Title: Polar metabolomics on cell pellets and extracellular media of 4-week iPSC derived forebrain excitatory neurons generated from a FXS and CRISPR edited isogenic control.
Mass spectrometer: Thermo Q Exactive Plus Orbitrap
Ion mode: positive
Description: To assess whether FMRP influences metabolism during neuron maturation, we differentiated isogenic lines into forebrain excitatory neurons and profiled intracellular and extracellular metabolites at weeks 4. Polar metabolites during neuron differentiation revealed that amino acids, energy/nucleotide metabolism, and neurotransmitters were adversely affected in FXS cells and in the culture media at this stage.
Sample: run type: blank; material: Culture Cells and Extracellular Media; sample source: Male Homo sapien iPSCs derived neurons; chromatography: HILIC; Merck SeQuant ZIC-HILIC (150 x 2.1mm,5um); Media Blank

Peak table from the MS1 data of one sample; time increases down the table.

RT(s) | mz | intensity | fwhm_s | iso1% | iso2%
566 | 155.107 | 5.6e4 | 27 | - | -
566 | 182.081 | 5.0e4 | 24 | - | -
566 | 176.093 | 4.9e4 | 22 | - | -
567 | 332.046 | 4.3e4 | 13 | - | -
569 | 455.038 | 7.8e5 | 29 | - | -
569 | 156.084 | 2.9e5 | 10 | - | -
569 | 217.032 | 2.2e5 | 17 | - | -
569 | 351.041 | 1.5e5 | 19 | - | -
569 | 665.045 | 1.3e5 | 20 | - | -
569 | 627.087 | 1.3e5 | 21 | - | -
569 | 186.124 | 8.3e4 | 92 | - | -
569 | 235.080 | 7.5e4 | 11 | - | -
569 | 302.196 | 5.9e4 | 10 | - | -
569 | 216.123 | 5.6e4 | 11 | - | -
569 | 185.184 | 4.2e4 | 10 | - | -
570 | 433.044 | 7.0e5 | 23 | 26 | 14
570 | 254.988 | 5.0e5 | 31 | - | -
570 | 113.071 | 4.7e5 | 263 | - | -
570 | 649.069 | 3.2e5 | 24 | 34 | -
570 | 123.067 | 1.5e5 | 125 | - | -
570 | 260.072 | 1.3e5 | 33 | - | -
570 | 105.045 | 1.1e5 | 92 | - | -
570 | 164.082 | 1.1e5 | 42 | - | -
570 | 161.096 | 8.1e4 | 16 | - | -
570 | 130.050 | 7.4e4 | 40 | - | -
570 | 85.040 | 6.9e4 | 39 | - | -
570 | 96.056 | 6.6e4 | 33 | - | -
570 | 457.015 | 5.9e4 | 13 | - | -
570 | 128.090 | 5.3e4 | 16 | - | -
570 | 220.057 | 5.3e4 | 14 | - | -
570 | 291.640 | 5.0e4 | 17 | - | -
572 | 427.040 | 4.5e5 | 20 | 18 | -
572 | 671.063 | 2.8e5 | 19 | - | -
572 | 449.021 | 2.6e5 | 26 | - | -
572 | 221.003 | 1.1e5 | 24 | - | -
572 | 258.046 | 1.0e5 | 29 | - | -
572 | 865.091 | 9.3e4 | 21 | - | -
572 | 643.063 | 7.2e4 | 16 | - | -
572 | 178.036 | 6.3e4 | 37 | - | -
572 | 687.036 | 6.3e4 | 20 | - | -
